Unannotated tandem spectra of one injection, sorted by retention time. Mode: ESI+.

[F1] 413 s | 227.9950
# Product m/z  norm. int.
145.929  999
163.940  951
167.070  414
128.951  369
96.961  292
101.964  215
105.934  205
149.060  200
135.945  200
73.945  186
151.039  175
113.963  159
55.934  154
181.049  143
145.954  128
141.958  125
177.955  116
186.956  115
167.034  73
114.971  72
117.935  71
177.054  59

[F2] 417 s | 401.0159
# Product m/z  norm. int.
151.039  999
264.979  212
263.972  143
152.042  47
185.961  44
176.981  31
235.976  30
306.988  29
265.070  28
281.982  28
208.953  27
217.812  26
177.089  23
153.164  22

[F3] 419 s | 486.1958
# Product m/z  norm. int.
331.117  999
332.123  191
167.070  187
331.154  45
151.039  38
85.082  24
175.149  24
191.196  24
176.059  24
125.995  23
64.004  23
62.007  21

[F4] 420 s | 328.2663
# Product m/z  norm. int.
167.070  999
75.026  564
98.984  443
151.039  194
149.059  146
157.084  113
117.073  74
286.220  64
93.037  62
304.229  21

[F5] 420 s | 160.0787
# Product m/z  norm. int.
113.964  999
118.032  617
75.026  368
92.052  310
97.969  258
141.959  130
133.065  123
72.937  119
136.042  92
56.942  89
74.042  71
127.979  64
89.042  28
55.935  27
117.071  27
90.947  26
93.036  26
101.060  25
119.032  21
128.951  20

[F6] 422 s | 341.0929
# Product m/z  norm. int.
151.039  999
341.092  422
75.026  115
179.070  71
233.023  66
154.890  63
134.097  61
79.964  60
56.953  52

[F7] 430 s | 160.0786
# Product m/z  norm. int.
118.032  999
113.964  939
75.026  612
92.052  480
97.969  293
136.042  151
133.064  148
72.937  123
141.958  110
74.042  107
56.942  72
127.979  61
117.072  38
101.059  34
93.036  34
55.934  30
95.085  30
160.079  27
76.025  26
114.091  26
96.961  26
89.042  23

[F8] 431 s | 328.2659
# Product m/z  norm. int.
75.026  999
98.984  901
167.070  395
157.084  268
286.220  162
181.049  140
151.039  129
117.073  50
246.862  44
137.059  33
258.838  31
136.076  30
67.055  27

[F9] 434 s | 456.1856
# Product m/z  norm. int.
301.107  999
137.060  288
302.113  201
209.082  36
167.070  34
253.867  31
421.021  31
310.109  31
267.028  26
105.851  25
135.101  25

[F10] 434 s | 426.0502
# Product m/z  norm. int.
343.996  999
232.977  841
233.984  352
325.988  327
210.969  245
345.003  197
297.992  120
209.960  100
151.039  97
316.001  89
249.007  60
267.184  57
279.016  55
105.091  51
77.876  48
93.883  43

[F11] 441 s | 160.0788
# Product m/z  norm. int.
118.032  999
113.964  929
75.026  624
92.052  502
97.969  318
136.042  174
133.065  162
72.937  135
74.042  129
141.959  117
56.942  94
127.979  62
93.037  43
119.031  38
117.071  35
160.078  34
89.042  32
101.060  30
114.091  25
95.085  25
96.961  25
114.966  24

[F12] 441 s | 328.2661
# Product m/z  norm. int.
75.026  999
98.984  851
117.073  155
181.049  115
286.219  108
93.036  49
151.039  47
167.072  38
304.229  34
157.083  34
135.868  23
63.909  23
120.840  22

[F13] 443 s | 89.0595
# Product m/z  norm. int.
61.029  999
72.044  196
70.065  103
56.965  102
89.060  82

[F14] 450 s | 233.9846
# Product m/z  norm. int.
217.107  999
173.081  670
155.070  373
111.044  241
217.049  179
189.021  156
100.112  103
199.096  101
189.054  100
144.994  73
181.049  72
83.049  69
207.031  68
163.005  62
113.963  53
101.059  51
194.941  34
75.026  31
69.070  30
99.960  25
89.060  25
163.976  25

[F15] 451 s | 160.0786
# Product m/z  norm. int.
118.032  999
113.964  857
75.026  658
92.052  522
97.969  241
136.042  162
74.042  150
133.065  145
72.937  116
141.958  109
56.942  72
127.979  55
93.037  45
160.078  40
89.041  38
117.071  37
95.085  31
55.935  30
128.951  29
76.025  28
117.959  25
96.961  25

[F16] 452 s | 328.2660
# Product m/z  norm. int.
98.984  999
75.026  993
117.073  152
157.084  137
286.220  137
93.037  60
151.039  56
282.074  54
304.228  43
136.911  41
147.043  40
189.021  40
314.660  39
246.863  35
159.162  35
89.042  32
80.044  30
64.060  28

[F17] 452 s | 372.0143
# Product m/z  norm. int.
73.047  999
121.028  789
312.979  522
285.009  397
111.044  295
268.985  236
101.060  225
181.050  151
285.989  103
192.958  85
269.980  78
297.008  74
129.055  73
83.049  64
170.176  61
137.060  50
233.983  47
167.979  47
336.750  47
284.982  46
186.066  40
75.026  40

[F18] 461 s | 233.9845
# Product m/z  norm. int.
217.107  999
173.080  516
155.070  380
111.044  220
189.021  140
100.112  112
192.958  66
163.005  61
199.096  55
207.032  52
83.049  34
175.075  30
69.070  26
101.059  25
218.111  23
113.964  22

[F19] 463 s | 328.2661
# Product m/z  norm. int.
98.984  999
75.026  981
117.073  127
286.218  126
93.036  56
299.090  34
227.006  32
89.041  28
76.906  27
125.977  25

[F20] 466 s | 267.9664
# Product m/z  norm. int.
195.101  999
98.984  761
59.049  609
177.090  599
231.064  126
151.039  107
163.075  103
121.028  88
253.060  78
181.049  75
177.056  74
117.092  66
181.087  63
123.993  58

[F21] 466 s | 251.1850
# Product m/z  norm. int.
177.054  999
59.049  860
145.028  740
120.057  411
149.023  392
162.099  215
117.033  114
152.047  98
161.096  96
163.075  86
57.034  41
151.039  36
178.058  35
149.060  32
105.033  30
162.031  27
208.953  26
219.065  25
146.032  25
206.975  23
233.080  23
191.070  22

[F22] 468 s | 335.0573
# Product m/z  norm. int.
225.006  999
243.017  593
206.996  375
257.026  333
151.039  97
226.010  43
229.033  43
183.011  43
123.044  42
271.013  38
167.017  38
137.060  31
239.023  31
109.028  29
227.071  29
271.061  29
215.070  28
208.000  27
181.049  27
261.074  27
137.024  26
284.070  25

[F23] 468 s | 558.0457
# Product m/z  norm. int.
151.039  999
390.003  160
374.978  150
346.012  81
116.087  49
137.060  48
467.320  47
173.160  46
523.928  46
372.996  42
328.006  42
187.799  41
91.931  37
79.885  36
53.997  33

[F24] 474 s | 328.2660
# Product m/z  norm. int.
75.026  999
98.984  958
151.039  160
181.085  62
225.007  54
286.220  52
93.037  50
117.073  48
150.067  44
181.050  42
137.059  40
243.019  37
169.049  34
206.975  31
102.944  30
149.015  30
206.235  30
111.044  28
61.053  26
89.957  24

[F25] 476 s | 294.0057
# Product m/z  norm. int.
157.049  999
115.039  236
129.018  156
151.039  82
257.081  74
121.065  59
111.007  34
239.071  33
225.007  27
133.049  26
158.053  20

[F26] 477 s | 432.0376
# Product m/z  norm. int.
151.039  999
98.984  172
177.041  155
373.000  98
195.052  96
283.082  56
357.978  52
181.049  50
152.042  30
329.012  29
414.676  26
136.154  24

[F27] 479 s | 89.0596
# Product m/z  norm. int.
61.029  999
70.065  530
72.044  468
72.081  328
89.060  119

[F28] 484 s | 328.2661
# Product m/z  norm. int.
75.026  999
98.984  524
286.220  165
150.068  133
117.073  132
93.037  126
137.060  80
181.050  71
89.041  40
304.230  40
149.060  24

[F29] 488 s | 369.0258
# Product m/z  norm. int.
177.054  999
293.010  459
277.987  331
248.985  330
311.019  280
223.006  261
266.995  126
341.029  67
293.980  66
204.994  63
251.972  59
162.915  56
178.059  55
121.979  54

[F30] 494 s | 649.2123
# Product m/z  norm. int.
167.070  999
315.086  845
107.049  252
275.054  232
161.059  82
316.091  75
193.085  75
283.059  44
168.073  43
191.070  39
287.092  32
207.064  30
297.073  29
165.054  28
137.059  26
301.068  26
255.064  25
197.080  25
502.720  24
227.070  24
155.071  24
420.118  23

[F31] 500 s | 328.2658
# Product m/z  norm. int.
75.026  999
98.984  845
162.067  258
297.075  218
117.073  140
137.059  135
151.039  77
286.218  68
161.060  62
177.054  55
150.067  53
304.230  49
163.039  44
93.037  40
149.060  39
188.183  38
297.108  36
167.032  29
56.007  26

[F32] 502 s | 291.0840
# Product m/z  norm. int.
213.075  999
157.083  359
214.079  204
245.081  52
226.965  41
153.054  38
291.082  34
125.059  31
113.078  26

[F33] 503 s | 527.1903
# Product m/z  norm. int.
167.070  999
107.049  149
193.086  118
151.039  62
279.064  36
329.100  30
109.937  29
249.773  28
224.767  26
120.080  26
112.016  25
71.011  23

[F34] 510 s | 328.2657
# Product m/z  norm. int.
98.984  999
75.026  954
137.060  206
162.068  197
121.065  194
297.076  181
177.055  82
286.219  81
181.049  77
117.073  65
283.049  63
137.023  62
151.039  61
93.037  56
271.062  47
160.991  46
161.060  44
133.065  43
114.150  41
265.040  38
107.048  37
86.006  34

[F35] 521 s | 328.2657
# Product m/z  norm. int.
221.028  999
230.033  745
98.984  732
75.026  692
212.023  559
193.049  414
97.028  142
192.042  140
195.065  105
137.059  102
286.220  100
228.036  96
237.041  95
233.983  89
117.073  54
194.053  48
93.037  44
304.229  43
215.972  38
230.054  36
311.091  34
311.056  34

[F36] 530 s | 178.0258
# Product m/z  norm. int.
178.026  999
149.023  725
143.018  297
134.012  289
122.036  179
150.030  162
118.032  105
75.026  100
125.007  95
152.023  60
147.044  50
141.020  35
119.049  33
137.060  28
92.052  26
96.961  16
105.033  15
161.059  15
59.049  15
151.075  15
136.042  15

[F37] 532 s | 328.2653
# Product m/z  norm. int.
221.028  999
230.033  916
193.049  729
212.023  492
75.026  467
98.984  441
233.984  117
237.041  114
194.053  94
311.090  86
192.042  86
239.040  85
286.219  68
137.059  64
117.073  39
235.096  34
177.055  32
228.036  31
93.036  30
215.973  29
195.065  27
133.028  26

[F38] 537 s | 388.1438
# Product m/z  norm. int.
193.049  999
195.055  802
194.053  689
196.057  159
167.070  153
111.044  80
316.131  74
191.143  55
137.060  54
101.059  51
270.194  47
375.804  46
177.055  46
356.970  43
286.119  42
239.202  42
80.083  38
133.030  37
143.132  35
59.973  33

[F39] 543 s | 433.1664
# Product m/z  norm. int.
223.059  999
217.049  467
145.064  425
249.076  261
224.063  217
193.049  206
137.060  172
167.070  170
153.054  159
117.070  138
98.984  80
301.071  73
161.059  65
155.070  65
123.044  58
173.059  56
149.023  49
135.044  39
231.064  38
189.055  38
140.161  36
121.065  33

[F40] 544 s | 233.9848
# Product m/z  norm. int.
193.049  999
217.107  185
173.081  100
155.070  80
111.044  45
194.052  45
210.969  31
133.028  29

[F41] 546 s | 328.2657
# Product m/z  norm. int.
98.984  999
75.026  897
137.059  207
283.096  161
286.221  152
193.049  67
151.039  66
117.073  60
311.090  59
93.036  58
301.070  49
177.055  46
269.082  46
137.023  42
118.002  42
249.091  41
299.124  38
69.978  28

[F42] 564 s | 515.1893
# Product m/z  norm. int.
227.070  999
167.070  914
153.054  853
255.064  374
177.054  293
193.086  242
228.073  196
256.069  94
168.073  72
207.101  69
137.059  63
199.075  63
191.069  61
154.058  59
181.050  26
179.070  26
343.117  23
147.044  22
271.059  21
257.071  21
138.063  21
289.070  21

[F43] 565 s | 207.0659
# Product m/z  norm. int.
207.065  999
176.083  296
179.070  44
151.075  44
177.089  32
192.078  23
175.075  18
192.041  13
161.059  11
147.080  8
179.106  7
133.065  7
163.075  7

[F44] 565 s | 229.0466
# Product m/z  norm. int.
151.075  999
182.089  670
149.059  606
210.120  334
200.079  314
152.078  299
229.050  169
179.102  166
195.096  142
167.068  137
183.090  119
145.930  118
181.085  115
108.044  90
105.033  83
197.044  76
95.049  75
169.084  72
164.833  63
137.059  62

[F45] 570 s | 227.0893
# Product m/z  norm. int.
195.065  999
181.086  202
209.070  149
209.117  121
196.068  68
178.099  67
186.221  58
167.070  46
182.089  37
194.094  35
208.068  23
210.073  22

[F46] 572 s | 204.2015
# Product m/z  norm. int.
173.059  999
149.023  535
150.026  461
141.020  402
145.065  354
163.038  263
132.015  159
117.070  154
131.049  145
163.075  135
159.031  92
177.090  71
190.063  57
81.070  37
157.034  35
187.074  33
187.039  33
57.070  30
80.103  30
121.101  29
89.965  23
87.043  23

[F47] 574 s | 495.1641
# Product m/z  norm. int.
137.060  999
167.070  571
207.065  571
223.059  280
327.085  266
123.044  254
281.026  215
315.086  136
297.076  133
289.025  104
193.086  91
149.060  53
137.023  48
309.076  47
341.102  46
353.105  45
206.057  44
335.093  42
290.033  40
177.055  38
151.039  37
285.075  35

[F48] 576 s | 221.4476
# Product m/z  norm. int.
207.029  999
149.036  445
158.041  399
153.032  157
140.030  134
165.048  109
193.086  99
87.044  96
205.086  86
203.070  82
101.004  71

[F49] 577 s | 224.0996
# Product m/z  norm. int.
208.036  999
190.026  807
181.086  803
207.065  257
209.040  235
162.031  218
191.029  179
182.089  160
163.039  107
151.076  68
149.023  46

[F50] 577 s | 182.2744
# Product m/z  norm. int.
152.078  999
151.075  382
154.094  79
123.044  78
151.039  72
153.080  72
155.070  62
139.072  52
124.051  49
137.055  47
107.049  44
95.049  24
136.052  23

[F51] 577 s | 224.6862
# Product m/z  norm. int.
207.065  999
209.040  923
191.029  675
182.089  645
181.086  412
210.041  170
208.068  155
163.034  119
208.035  106
190.025  94
183.091  85
192.031  84
164.042  76

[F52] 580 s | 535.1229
# Product m/z  norm. int.
181.085  999
149.023  193
137.060  177
251.036  152
253.015  123
263.088  105
107.049  61
363.122  61
204.076  49
203.070  46
255.064  43
182.089  41
242.787  36
313.036  36
157.050  35
248.307  34
147.194  29
137.050  28
95.085  26
67.004  24

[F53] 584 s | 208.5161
# Product m/z  norm. int.
191.070  999
180.073  104
163.075  59
152.079  59
177.086  23
151.076  21

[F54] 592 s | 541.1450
# Product m/z  norm. int.
153.054  999
315.085  985
243.101  821
237.076  567
135.044  471
304.091  471
107.049  452
137.023  436
405.095  430
303.086  429
163.038  392
199.075  392
327.086  374
309.076  365
151.038  310
285.075  305
227.070  296
137.059  295
147.044  249
167.070  237
374.078  229
281.080  206

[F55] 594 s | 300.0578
# Product m/z  norm. int.
239.033  999
271.060  657
300.059  641
240.037  290
284.031  224
272.063  217
269.044  204
245.080  188
267.029  166
243.065  134
273.076  129
255.065  111
241.050  99
283.059  90
285.035  77
107.049  76
137.023  68
286.047  68
268.033  63
227.070  54
200.047  52
228.042  43

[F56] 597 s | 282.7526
# Product m/z  norm. int.
177.054  999
107.049  780
268.036  486
181.860  62
179.025  59
179.134  55
85.865  54
112.068  53
83.993  45
52.074  43

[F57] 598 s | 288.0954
# Product m/z  norm. int.
163.039  999
153.054  768
135.044  463
125.060  372
137.023  288
137.059  230
164.042  179
177.055  172
241.086  121
154.058  116
272.057  116
213.091  92
107.049  91
269.080  65
136.047  64
259.097  61
93.033  55
126.063  49
242.089  44
255.056  42
151.075  41
151.039  41

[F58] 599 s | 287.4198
# Product m/z  norm. int.
153.054  999
163.039  870
135.044  426
125.060  331
137.023  258
177.054  201
137.060  198
272.057  126
241.086  111
164.042  98
213.090  83
154.058  82
269.080  75
259.096  69
107.049  66
93.033  50
255.056  42
136.047  40
151.075  40
123.043  38
145.028  29
138.026  28

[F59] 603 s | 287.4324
# Product m/z  norm. int.
153.054  999
163.039  239
135.044  104
137.023  85
154.058  85
177.054  76
137.060  69
125.059  63
107.049  59
272.058  31
241.085  28
123.043  27
259.095  24
164.042  22
269.080  21

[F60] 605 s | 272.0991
# Product m/z  norm. int.
151.039  999
107.049  406
167.070  396
152.042  145
272.099  104
149.059  30
147.044  29

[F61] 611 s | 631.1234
# Product m/z  norm. int.
315.031  999
121.065  332
325.015  240
223.005  190
299.090  164
297.021  156
315.086  123
301.107  71
204.994  70
273.076  62
316.035  58
253.087  49
304.049  43
285.076  43
57.046  29

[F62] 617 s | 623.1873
# Product m/z  norm. int.
153.054  999
137.060  898
167.070  459
123.044  417
323.088  223
154.058  169
138.063  152
305.101  114
303.122  93
168.073  78
161.060  70
181.050  60
121.065  58
163.075  58
107.049  53
125.060  48
124.047  47
287.090  45
149.060  39
301.107  39
155.060  33
151.039  31

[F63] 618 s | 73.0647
# Product m/z  norm. int.
73.065  999
57.141  155

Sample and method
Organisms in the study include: Aspergillaceae sp., Meruliaceae sp.
Mass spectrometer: Q Exactive Plus
Study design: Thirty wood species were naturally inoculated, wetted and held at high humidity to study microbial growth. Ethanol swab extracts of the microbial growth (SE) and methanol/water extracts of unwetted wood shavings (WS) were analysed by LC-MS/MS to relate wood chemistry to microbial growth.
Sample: material: unwetted wood shavings; extract: 50/50 methanol/water
Data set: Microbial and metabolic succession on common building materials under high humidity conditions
